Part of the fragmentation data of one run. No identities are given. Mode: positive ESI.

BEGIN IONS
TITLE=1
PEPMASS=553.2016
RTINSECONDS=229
553.2008 100
551.2337 5
536.1998 4
512.0448 4
506.7835 3
488.2054 4
487.1999 4
474.2746 3
469.1528 3
461.0828 3
451.1017 6
449.0211 4
425.1844 4
421.3080 4
388.8000 4
383.1833 3
381.2580 4
379.2874 3
378.1772 4
377.1687 45
373.1859 3
372.7191 3
358.1566 3
343.0933 2
332.1688 3
331.1596 5
307.1088 3
302.7523 4
298.8970 3
273.1119 6
247.0655 4
245.1528 5
222.9092 6
217.0398 3
174.9929 5
144.0633 3
END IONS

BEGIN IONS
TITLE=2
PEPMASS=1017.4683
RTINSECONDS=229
997.0424 4
954.4149 4
922.4144 4
898.8886 6
898.0432 4
883.3738 4
847.6210 4
778.5912 3
770.9923 3
764.2339 5
651.0405 4
644.0129 6
643.3639 4
597.1450 5
539.0739 5
498.4728 4
493.2306 5
473.3326 5
465.2631 4
464.2328 31
463.2326 100
450.3389 5
404.1544 4
381.1411 4
341.1882 3
331.2290 10
325.2194 5
298.9984 3
289.2088 5
288.2017 9
287.1984 29
247.1074 5
245.1543 4
217.1255 10
206.1222 6
191.1041 9
END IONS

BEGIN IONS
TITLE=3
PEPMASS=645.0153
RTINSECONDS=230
645.0066 100
641.8135 67
625.1322 39
612.2312 69
607.2200 67
597.1361 37
593.8663 43
588.8032 43
586.1882 39
577.1784 39
557.8062 41
513.5048 51
496.0887 61
485.0749 67
466.8976 55
456.9641 51
451.3283 53
449.1809 82
441.1777 51
438.8890 45
409.4781 47
394.9168 84
392.2921 45
387.1092 51
376.1467 65
361.1196 37
357.1978 84
315.1356 55
300.1402 57
277.9536 84
219.1380 47
210.8827 47
195.0277 90
146.0941 65
99.9895 78
END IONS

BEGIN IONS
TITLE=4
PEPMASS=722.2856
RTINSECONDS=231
705.2918 17
704.2812 22
703.1912 5
677.7228 8
665.1822 6
653.1843 8
647.1462 5
635.9738 5
629.1488 5
600.7606 7
575.9532 4
552.9350 5
537.8104 5
510.0114 6
491.0551 7
454.9999 7
437.1581 5
436.1599 16
419.1477 29
418.1425 100
411.0510 8
407.1351 6
406.1403 20
363.1367 9
344.0251 8
331.1227 6
327.1648 6
300.1417 13
299.1392 97
287.1383 37
283.1110 6
273.1120 6
269.1251 7
257.0918 5
226.0819 5
180.1014 5
END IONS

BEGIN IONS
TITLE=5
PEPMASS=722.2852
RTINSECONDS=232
720.2728 5
705.2812 12
704.2596 19
700.7444 7
664.1946 7
662.2769 5
624.9122 6
610.9512 7
493.8329 7
486.9845 5
436.1552 7
420.1428 12
419.1395 16
418.1497 69
408.1576 5
407.1499 11
406.1412 30
402.3145 7
378.0030 6
371.2040 6
353.0299 7
337.0949 6
332.9178 7
331.1163 5
317.0849 6
316.1389 5
303.1422 8
300.1567 5
300.1319 8
299.1350 100
287.1400 22
287.0739 6
280.0318 5
275.1415 7
266.1015 10
113.9850 11
END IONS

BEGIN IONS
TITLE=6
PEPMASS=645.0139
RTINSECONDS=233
645.0117 100
642.0042 18
637.0506 14
625.2809 14
624.0432 16
609.2355 11
603.9282 21
579.0587 14
578.7659 11
564.6685 10
553.2924 13
553.1953 16
546.2762 17
537.7883 19
521.8129 21
510.8042 29
505.1880 12
472.7802 12
442.1608 11
436.9687 14
424.1978 14
404.8712 12
333.2422 14
299.1317 22
284.8118 14
200.8660 22
188.1041 26
END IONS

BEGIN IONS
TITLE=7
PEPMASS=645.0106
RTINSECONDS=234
645.0095 100
642.0024 30
636.6372 23
629.1816 41
628.9485 27
625.0566 73
588.9857 27
588.2037 37
585.1619 35
583.8192 34
568.2269 33
559.1050 20
556.8055 30
542.6549 29
496.7285 38
488.0275 21
486.0667 28
478.7617 26
444.7850 33
436.8578 24
427.1516 34
416.8049 40
398.9049 37
393.1798 59
393.0377 22
388.8513 28
317.9190 60
307.1899 40
255.2133 22
238.8536 26
229.0646 24
90.9771 24
END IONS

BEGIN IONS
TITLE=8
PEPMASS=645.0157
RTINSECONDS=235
642.3694 53
618.0547 40
605.0037 64
604.2759 43
582.7312 32
582.2217 38
565.1400 58
558.2566 70
544.8759 38
531.2869 40
521.0264 55
517.6714 57
507.2262 30
493.1571 45
482.7956 30
460.1765 64
456.9101 100
449.0742 32
446.0201 58
436.8844 49
418.9599 72
407.0676 47
344.9808 70
304.8983 51
273.1006 34
194.9159 72
144.0805 62
116.9188 66
113.0378 55
END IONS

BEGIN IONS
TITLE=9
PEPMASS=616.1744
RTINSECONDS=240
616.1772 100
614.2084 21
597.9536 22
571.2238 32
558.1674 44
558.0015 31
557.1693 38
556.1678 26
532.9675 21
525.0290 26
498.9088 23
486.3799 23
477.9944 21
476.4469 21
464.1805 25
455.9809 25
452.9941 27
418.9625 27
413.9714 34
399.2068 21
395.9607 24
393.9624 33
374.9866 27
337.0210 35
335.2948 22
329.9573 21
317.0367 22
309.6934 25
291.9405 22
270.9874 25
269.9314 21
251.1997 31
246.9205 55
232.9288 42
229.9176 25
217.0402 26
END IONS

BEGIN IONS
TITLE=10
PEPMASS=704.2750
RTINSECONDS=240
686.0770 4
679.0353 6
667.7889 4
660.9293 11
657.0776 6
648.8430 7
647.1425 7
646.0181 11
645.0174 9
644.9463 4
644.0090 100
643.9316 9
643.8857 4
607.7932 4
600.7883 6
572.9130 8
537.1296 5
525.7572 7
525.2777 7
508.9584 6
486.3186 4
462.0983 5
430.8602 5
419.1472 6
418.1346 16
406.1533 9
399.1564 6
300.1294 5
299.1356 31
273.1198 7
271.1374 5
263.1467 8
247.0079 7
211.1266 5
194.9310 6
83.0238 7
END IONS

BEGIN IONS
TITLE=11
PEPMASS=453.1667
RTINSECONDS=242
453.1712 100
451.4068 3
451.2713 5
448.0099 6
437.3671 7
432.8779 5
413.2602 8
411.0708 8
402.8929 8
395.0941 6
381.1227 7
376.8219 7
369.0486 6
357.1137 6
329.0764 14
309.2390 6
299.1410 5
292.9471 9
214.9129 6
196.8713 5
178.0235 8
151.1521 5
97.0971 7
END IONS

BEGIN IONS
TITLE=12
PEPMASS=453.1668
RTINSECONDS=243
453.1700 100
451.3073 10
437.2376 7
427.0634 4
422.9163 5
416.3383 11
415.3329 7
369.1193 6
359.1953 8
321.8488 6
320.2356 7
317.1748 7
311.2510 8
293.8870 8
272.9877 7
203.1449 5
134.9997 10
END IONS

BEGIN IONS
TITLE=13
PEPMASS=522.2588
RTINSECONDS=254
522.2555 34
520.3389 12
519.2854 3
511.7782 4
508.2755 7
503.3211 10
502.3199 4
482.2348 15
481.2327 100
463.2190 18
462.2112 7
461.2025 14
447.2005 4
446.3104 4
420.0980 4
401.2969 4
385.2705 36
383.2458 6
371.1544 3
361.2669 4
354.2799 7
267.8306 7
267.2112 5
246.1965 5
245.2247 4
217.1416 4
215.1794 3
203.1762 4
184.0567 3
183.1127 3
183.0832 3
173.0201 6
163.1492 4
159.1166 5
120.9614 4
98.9874 6
END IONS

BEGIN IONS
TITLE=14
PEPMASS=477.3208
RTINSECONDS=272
477.3180 100
475.3054 6
472.0278 6
454.7904 8
451.3856 6
434.9056 5
434.1848 6
423.9100 8
363.2528 8
333.7964 9
327.3111 9
298.8101 10
235.7944 8
218.9222 9
90.9760 9
END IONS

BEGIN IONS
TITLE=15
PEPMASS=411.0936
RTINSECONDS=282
411.0951 100
395.3154 3
391.2856 5
366.2058 6
365.3007 6
359.2144 7
357.3005 7
353.1648 5
345.2391 4
337.0173 7
319.1066 6
313.2696 5
313.0869 5
301.1696 6
265.1796 9
223.1663 5
212.9417 8
119.0495 6
83.0216 8
END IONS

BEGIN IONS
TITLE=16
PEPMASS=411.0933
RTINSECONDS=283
411.0921 100
409.2280 2
403.0710 2
353.2296 3
351.8190 3
347.1396 5
346.2266 2
342.8855 2
335.2500 2
333.2693 3
315.2173 2
275.1902 3
273.1896 3
252.9644 3
244.1104 4
234.9078 2
221.1054 3
205.1563 3
201.0336 4
194.1629 3
147.0747 2
144.9957 3
130.0550 3
END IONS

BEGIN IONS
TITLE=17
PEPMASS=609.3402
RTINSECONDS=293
609.3454 100
607.5279 6
607.3322 5
606.4188 7
606.2582 8
594.0464 10
589.0597 5
582.3360 9
573.2900 6
566.0185 8
551.3608 9
551.3260 9
540.2405 5
531.2141 11
530.1702 10
523.1141 7
512.2183 6
509.7673 5
493.0780 8
491.0188 7
487.3382 8
485.1593 5
458.2439 14
439.9155 6
415.3587 9
385.1856 8
377.2048 8
355.2105 7
311.2185 7
287.2470 13
286.1291 9
273.1892 11
251.1146 13
160.1143 8
END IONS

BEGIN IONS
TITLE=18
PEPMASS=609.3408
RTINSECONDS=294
609.3391 100
607.4375 4
605.4897 4
591.3369 4
583.7600 4
571.4564 4
565.3323 4
563.9619 6
560.4299 5
535.5172 4
528.7835 4
517.1460 5
514.2350 5
502.5574 7
493.3091 8
491.2656 6
491.1803 4
491.0896 7
460.1716 4
441.1809 4
440.9246 4
433.3621 4
433.1058 4
417.3555 6
396.8147 3
389.3326 6
389.1983 5
337.1078 5
337.0722 4
331.0219 4
317.2069 11
311.1152 4
300.7460 3
282.2535 4
267.0006 4
246.8070 4
END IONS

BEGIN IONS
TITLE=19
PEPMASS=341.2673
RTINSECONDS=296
341.2672 100
300.8925 6
298.0150 8
222.8814 8
219.8717 6
218.9583 8
175.1461 4
142.0737 6
125.1291 6
80.9494 7
END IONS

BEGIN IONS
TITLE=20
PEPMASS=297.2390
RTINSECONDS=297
297.2383 100
289.0847 11
281.2521 12
261.2554 8
245.2310 12
200.9266 10
171.0381 10
169.1569 7
141.1316 7
139.1497 10
125.0984 13
95.0858 28
85.1015 16
83.0860 16
END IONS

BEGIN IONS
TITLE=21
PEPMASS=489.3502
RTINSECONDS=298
487.3435 100
486.3246 4
474.3658 6
473.3692 8
473.2581 6
472.9660 6
471.3444 5
427.3678 9
427.3066 7
425.3508 9
422.0327 6
413.3315 11
410.3050 6
398.8245 6
389.2782 7
385.8200 7
381.2741 9
377.2755 10
376.3294 7
361.2056 7
349.2505 7
343.3239 7
343.2226 9
339.2748 12
328.2622 6
314.2057 9
291.1900 5
258.1978 8
238.9469 9
205.1614 9
201.1254 8
198.1374 8
196.8635 5
193.1203 6
166.7932 8
END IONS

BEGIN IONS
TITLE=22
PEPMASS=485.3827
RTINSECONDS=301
483.3006 30
482.3542 98
469.3304 31
468.3758 40
467.3598 45
466.2955 30
465.3652 41
447.3070 34
431.3575 100
413.3474 66
405.3846 43
380.9905 32
367.2729 33
358.8845 36
355.2563 55
322.2394 31
305.2423 47
299.1114 27
291.2667 33
290.0101 31
280.7262 27
280.2360 43
269.2252 29
261.2579 29
239.1152 29
237.0855 53
214.9925 38
209.1492 30
184.1027 42
173.1217 42
156.1015 34
155.1093 29
154.0898 37
129.0922 31
113.1014 27
85.0669 27
END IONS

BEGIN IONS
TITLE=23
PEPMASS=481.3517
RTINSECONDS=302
481.3493 100
479.3867 15
479.3406 18
479.1965 4
478.3470 5
465.3515 9
463.3317 5
462.2902 4
461.2215 4
449.2622 5
427.3129 4
425.3199 7
418.8983 5
413.8231 6
399.3155 4
381.2701 7
359.1278 5
348.2000 5
339.2484 20
324.7744 4
317.2986 6
317.2499 4
305.2474 7
289.2132 5
285.1391 7
281.2497 5
273.2345 6
235.1782 4
217.1460 4
215.1748 5
201.1767 8
195.1664 4
190.8688 5
189.1647 4
169.1253 5
155.1449 5
END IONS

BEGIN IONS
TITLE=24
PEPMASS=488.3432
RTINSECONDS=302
485.3257 90
485.2700 57
470.3348 100
469.3145 46
468.9789 58
455.3723 51
450.3833 51
449.3708 71
433.3390 45
421.8827 65
403.2856 65
362.2443 42
347.2000 52
342.1840 42
317.2072 41
303.9125 43
297.2339 49
281.0655 39
280.2345 45
279.2249 62
277.2290 58
260.2097 49
255.2457 46
249.2189 43
233.0676 42
211.0938 48
201.1622 48
183.1361 39
169.1013 51
161.1340 39
155.1424 52
137.1316 55
136.0475 64
134.1116 42
107.0845 43
80.9489 86
END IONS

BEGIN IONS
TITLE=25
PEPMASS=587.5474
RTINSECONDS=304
587.5420 100
586.0219 9
585.4560 7
585.3669 9
573.5063 6
569.3161 7
561.2589 6
555.3409 7
553.1731 9
551.3279 6
551.2828 7
549.3291 11
548.4447 10
546.9934 8
527.2839 7
513.2856 6
474.2641 6
469.3246 6
460.2892 13
431.2194 10
413.2640 6
411.3257 11
356.6888 7
349.1560 8
347.2855 9
344.2187 11
339.2378 8
333.1530 8
299.1393 9
297.2880 6
274.8255 11
262.9172 10
262.1353 11
193.1079 13
177.1542 7
157.1202 8
END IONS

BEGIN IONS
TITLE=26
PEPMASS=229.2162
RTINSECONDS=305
229.2200 100
224.9295 7
186.9977 8
149.1348 7
145.1236 4
131.1033 10
125.0964 24
117.0931 8
115.0750 5
103.0620 10
98.1034 6
90.0625 10
85.1015 17
80.9466 7
END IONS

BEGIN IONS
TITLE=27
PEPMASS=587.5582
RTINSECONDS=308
586.0472 90
585.3970 34
585.3610 30
584.1144 48
573.3829 58
569.4286 34
563.2694 28
555.2902 32
551.3287 75
549.0422 61
533.4451 41
532.3272 34
528.2732 34
475.9974 32
424.3353 41
415.2706 56
387.2539 48
386.9919 100
382.8376 46
379.1949 27
365.1029 32
351.2260 35
340.2149 31
338.0953 32
326.2138 34
314.1778 37
307.1141 51
300.1378 55
289.0202 39
284.1115 41
277.2194 45
257.2972 35
247.2052 35
216.9260 49
189.1646 39
173.9930 49
END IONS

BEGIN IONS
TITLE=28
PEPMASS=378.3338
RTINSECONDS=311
378.3330 100
376.3424 26
376.1725 18
374.9049 12
363.3164 15
360.2561 16
336.2450 24
336.2168 15
333.3141 20
312.1881 10
296.1267 24
294.1694 16
283.0464 19
265.1871 24
249.0278 30
111.0369 20
END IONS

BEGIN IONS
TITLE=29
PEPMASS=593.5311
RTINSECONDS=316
593.5339 100
591.4119 13
578.5093 10
576.5162 53
575.5249 35
573.4266 10
556.3632 12
554.0943 15
533.3204 8
522.2388 10
431.3401 11
407.3640 11
374.2314 9
367.1601 19
361.2027 9
350.1058 9
342.8155 12
341.2462 9
337.0983 9
331.1089 9
325.2051 10
311.2557 8
299.0674 10
295.2508 10
266.1725 8
251.1600 9
245.2316 9
223.1739 16
209.0877 13
188.1054 8
179.1023 8
173.1155 10
170.9953 8
149.1027 11
137.0780 9
80.9497 8
END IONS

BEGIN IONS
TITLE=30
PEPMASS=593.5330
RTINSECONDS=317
593.5345 100
591.4072 20
577.5318 8
576.5238 14
575.5229 41
573.4420 12
559.4929 6
558.4086 7
555.3959 6
555.3497 8
541.6396 10
532.2859 6
436.9362 7
433.0299 6
424.2676 6
361.2347 9
358.0244 7
341.2744 6
331.2638 7
330.7520 7
313.2960 7
313.0037 6
312.3264 5
300.1425 7
284.0738 7
279.2377 18
264.2460 6
246.2262 6
245.2280 16
185.1372 8
177.1343 7
174.1381 7
147.1150 6
141.0762 9
129.0668 6
123.1143 8
END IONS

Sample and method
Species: Homo sapiens
Acquired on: maXis
Preparation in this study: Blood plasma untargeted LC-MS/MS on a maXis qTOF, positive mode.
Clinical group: before antibiotics
Method: LC-MS/MS positive mode maXis
Treatment: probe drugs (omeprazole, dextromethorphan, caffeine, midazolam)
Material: blood plasma
Time: 360 min after dosing
Data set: INN - Drug Metabolism Blood
